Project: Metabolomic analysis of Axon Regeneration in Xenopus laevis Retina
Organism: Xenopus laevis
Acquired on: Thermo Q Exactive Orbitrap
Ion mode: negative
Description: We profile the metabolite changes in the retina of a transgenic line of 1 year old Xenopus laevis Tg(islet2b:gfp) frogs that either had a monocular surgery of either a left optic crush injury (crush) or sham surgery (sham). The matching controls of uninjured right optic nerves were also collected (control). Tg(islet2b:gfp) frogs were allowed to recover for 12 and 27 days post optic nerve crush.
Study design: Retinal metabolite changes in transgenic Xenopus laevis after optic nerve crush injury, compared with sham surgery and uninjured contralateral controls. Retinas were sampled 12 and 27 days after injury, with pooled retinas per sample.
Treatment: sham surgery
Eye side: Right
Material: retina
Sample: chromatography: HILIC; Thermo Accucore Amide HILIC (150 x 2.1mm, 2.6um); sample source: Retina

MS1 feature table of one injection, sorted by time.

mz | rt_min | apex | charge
182.988 | 3.26 | 2.3e4 | -
226.802 | 3.26 | 2.2e4 | -
169.873 | 3.26 | 2.2e4 | -
422.231 | 3.26 | 2.2e4 | -
121.003 | 3.26 | 2.2e4 | -
92.927 | 3.26 | 2.1e4 | -
252.109 | 3.26 | 2.1e4 | -
224.077 | 3.26 | 2.1e4 | -
368.085 | 3.26 | 2.1e4 | -
107.985 | 3.26 | 2.1e4 | -
471.710 | 3.26 | 2.1e4 | -
311.169 | 3.26 | 2.0e4 | -
277.131 | 3.26 | 2.0e4 | -
287.078 | 3.26 | 2.0e4 | -
199.800 | 3.26 | 2.0e4 | -
117.018 | 3.26 | 1.9e4 | -
243.755 | 3.26 | 1.9e4 | -
98.906 | 3.26 | 1.9e4 | -
177.844 | 3.26 | 1.9e4 | -
318.088 | 3.26 | 1.9e4 | -
157.967 | 3.26 | 1.9e4 | -
104.953 | 3.26 | 1.7e4 | -
595.327 | 3.26 | 1.7e4 | -
117.020 | 3.26 | 1.6e4 | -
287.152 | 3.26 | 1.5e4 | -
423.208 | 3.26 | 1.5e4 | -
180.989 | 3.26 | 1.5e4 | -
146.908 | 3.26 | 1.5e4 | -
141.867 | 3.26 | 1.5e4 | -
498.280 | 3.26 | 1.4e4 | -
257.047 | 3.26 | 1.4e4 | -
115.003 | 3.26 | 1.4e4 | -
264.136 | 3.26 | 1.4e4 | -
94.924 | 3.26 | 1.3e4 | -
465.719 | 3.26 | 1.3e4 | -
158.072 | 3.26 | 1.3e4 | -
119.946 | 3.26 | 1.3e4 | -
256.822 | 3.26 | 1.3e4 | -
87.720 | 3.26 | 1.2e4 | -
203.844 | 3.26 | 1.2e4 | -
87.716 | 3.26 | 1.2e4 | -
165.902 | 3.26 | 1.2e4 | -
253.827 | 3.26 | 1.2e4 | -
152.925 | 3.26 | 1.1e4 | -
248.887 | 3.26 | 1.1e4 | -
215.868 | 3.26 | 1.1e4 | -
161.849 | 3.26 | 1.1e4 | -
89.023 | 3.26 | 1.0e4 | -
228.799 | 3.26 | 1.0e4 | -
75.008 | 3.26 | 1.0e4 | -
179.841 | 3.26 | 9.9e3 | -
87.719 | 3.26 | 9.8e3 | -
116.928 | 3.26 | 9.7e3 | -
419.221 | 3.26 | 9.6e3 | -
87.721 | 3.26 | 9.4e3 | -
156.872 | 3.26 | 9.3e3 | -
258.819 | 3.26 | 9.2e3 | -
100.904 | 3.26 | 9.1e3 | -
182.810 | 3.26 | 9.0e3 | -
409.192 | 3.26 | 8.9e3 | -
296.982 | 3.26 | 8.8e3 | -
130.956 | 3.26 | 8.6e3 | -
108.935 | 3.26 | 8.5e3 | -
279.056 | 3.26 | 7.8e3 | -
504.712 | 3.26 | 7.7e3 | -
506.708 | 3.26 | 7.4e3 | -
264.935 | 3.26 | 7.4e3 | -
182.900 | 3.26 | 6.9e3 | -
245.753 | 3.26 | 6.9e3 | -
161.865 | 3.26 | 6.9e3 | -
87.715 | 3.26 | 6.3e3 | -
170.870 | 3.27 | 1.1e5 | -
125.899 | 3.27 | 1.1e5 | -
144.991 | 3.27 | 1.0e5 | -
68.994 | 3.27 | 9.0e4 | -
125.898 | 3.27 | 8.3e4 | -
178.815 | 3.27 | 8.2e4 | -
224.803 | 3.27 | 7.6e4 | -
194.988 | 3.27 | 7.4e4 | -
209.834 | 3.27 | 7.2e4 | -
142.896 | 3.27 | 6.8e4 | -
178.977 | 3.27 | 6.8e4 | -
191.855 | 3.27 | 6.0e4 | -
344.979 | 3.27 | 5.6e4 | -
206.013 | 3.27 | 5.2e4 | -
146.938 | 3.27 | 5.1e4 | -
118.004 | 3.27 | 4.7e4 | -
248.961 | 3.27 | 4.2e4 | -
127.896 | 3.27 | 3.7e4 | -
218.817 | 3.27 | 3.6e4 | -
179.902 | 3.27 | 3.6e4 | -
231.932 | 3.27 | 3.5e4 | -
219.855 | 3.27 | 3.4e4 | -
262.976 | 3.27 | 2.8e4 | -
180.878 | 3.27 | 2.6e4 | -
265.148 | 3.27 | 2.5e4 | -
259.001 | 3.27 | 2.5e4 | -
129.975 | 3.27 | 2.3e4 | -
159.845 | 3.27 | 2.3e4 | -
118.930 | 3.27 | 2.2e4 | -
258.916 | 3.27 | 2.1e4 | -
131.035 | 3.27 | 2.1e4 | -
180.813 | 3.27 | 2.0e4 | -
316.948 | 3.27 | 2.0e4 | -
362.970 | 3.27 | 2.0e4 | -
484.265 | 3.27 | 1.9e4 | -
339.200 | 3.27 | 1.7e4 | -
144.056 | 3.27 | 1.6e4 | -
222.830 | 3.27 | 1.6e4 | -
145.941 | 3.27 | 1.5e4 | -
150.941 | 3.27 | 1.4e4 | -
88.003 | 3.27 | 1.4e4 | -
190.004 | 3.27 | 1.4e4 | -
438.244 | 3.27 | 1.4e4 | -
192.929 | 3.27 | 1.4e4 | -
157.862 | 3.27 | 1.3e4 | -
432.097 | 3.27 | 1.3e4 | -
144.977 | 3.27 | 1.3e4 | -
208.988 | 3.27 | 1.3e4 | -
272.063 | 3.27 | 1.3e4 | -
135.075 | 3.27 | 1.2e4 | -
395.176 | 3.27 | 1.2e4 | -
208.827 | 3.27 | 1.1e4 | -
211.831 | 3.27 | 1.1e4 | -
211.059 | 3.27 | 1.1e4 | -
512.296 | 3.27 | 1.1e4 | -
252.015 | 3.27 | 1.1e4 | -
297.153 | 3.27 | 1.1e4 | -
222.811 | 3.27 | 1.0e4 | -
130.992 | 3.27 | 1.0e4 | -
230.766 | 3.27 | 1.0e4 | -
231.829 | 3.27 | 9.7e3 | -
213.803 | 3.27 | 9.3e3 | -
148.906 | 3.27 | 9.2e3 | -
191.931 | 3.27 | 8.8e3 | -
262.120 | 3.27 | 8.1e3 | -
230.986 | 3.27 | 8.0e3 | -
429.145 | 3.27 | 7.6e3 | -
411.654 | 3.27 | 7.4e3 | -
309.067 | 3.27 | 7.3e3 | -
269.746 | 3.27 | 6.0e3 | -
181.860 | 3.27 | 5.9e3 | -
226.978 | 3.29 | 6.6e3 | -
634.790 | 3.29 | 4.4e3 | -
107.993 | 3.31 | 4.5e4 | -
87.721 | 3.31 | 7.9e3 | -
190.928 | 3.38 | 1.1e5 | -
159.869 | 3.40 | 1.0e5 | -
345.184 | 3.40 | 9.6e4 | 1
93.007 | 3.40 | 9.2e4 | -
156.056 | 3.40 | 8.7e4 | -
441.682 | 3.40 | 8.4e4 | -
180.899 | 3.40 | 8.1e4 | -
439.685 | 3.40 | 8.0e4 | -
186.002 | 3.40 | 7.5e4 | -
135.970 | 3.40 | 6.8e4 | -
170.870 | 3.40 | 6.8e4 | -
383.158 | 3.40 | 6.1e4 | 1
180.973 | 3.40 | 5.9e4 | -
172.867 | 3.40 | 5.8e4 | -
443.679 | 3.40 | 5.4e4 | -
105.959 | 3.40 | 5.1e4 | -
224.803 | 3.40 | 5.0e4 | -
259.817 | 3.40 | 4.9e4 | -
166.833 | 3.40 | 4.7e4 | -
155.970 | 3.40 | 4.6e4 | -
191.855 | 3.40 | 4.4e4 | -
248.961 | 3.40 | 3.6e4 | -
195.816 | 3.40 | 3.5e4 | -
231.071 | 3.40 | 3.5e4 | -
437.688 | 3.40 | 3.3e4 | -
231.932 | 3.40 | 3.0e4 | -
284.081 | 3.40 | 2.9e4 | -
270.066 | 3.40 | 2.8e4 | -
293.090 | 3.40 | 2.6e4 | -
172.148 | 3.40 | 2.5e4 | -
132.864 | 3.40 | 2.5e4 | -
118.014 | 3.40 | 2.4e4 | -
172.027 | 3.40 | 2.4e4 | -
159.845 | 3.40 | 2.3e4 | -
180.878 | 3.40 | 2.3e4 | -
300.032 | 3.40 | 2.3e4 | -
471.710 | 3.40 | 2.2e4 | -
214.880 | 3.40 | 2.2e4 | -
219.855 | 3.40 | 2.1e4 | -
129.975 | 3.40 | 2.1e4 | -
221.852 | 3.40 | 2.0e4 | -
236.081 | 3.40 | 1.9e4 | -
118.930 | 3.40 | 1.9e4 | -
140.912 | 3.40 | 1.9e4 | -
224.077 | 3.40 | 1.8e4 | -
238.093 | 3.40 | 1.5e4 | -
132.871 | 3.40 | 1.5e4 | -
177.844 | 3.40 | 1.4e4 | -
306.967 | 3.40 | 1.4e4 | -
131.035 | 3.40 | 1.4e4 | -
408.180 | 3.40 | 1.4e4 | -
126.880 | 3.40 | 1.4e4 | -
162.835 | 3.40 | 1.3e4 | -
171.870 | 3.40 | 1.3e4 | -
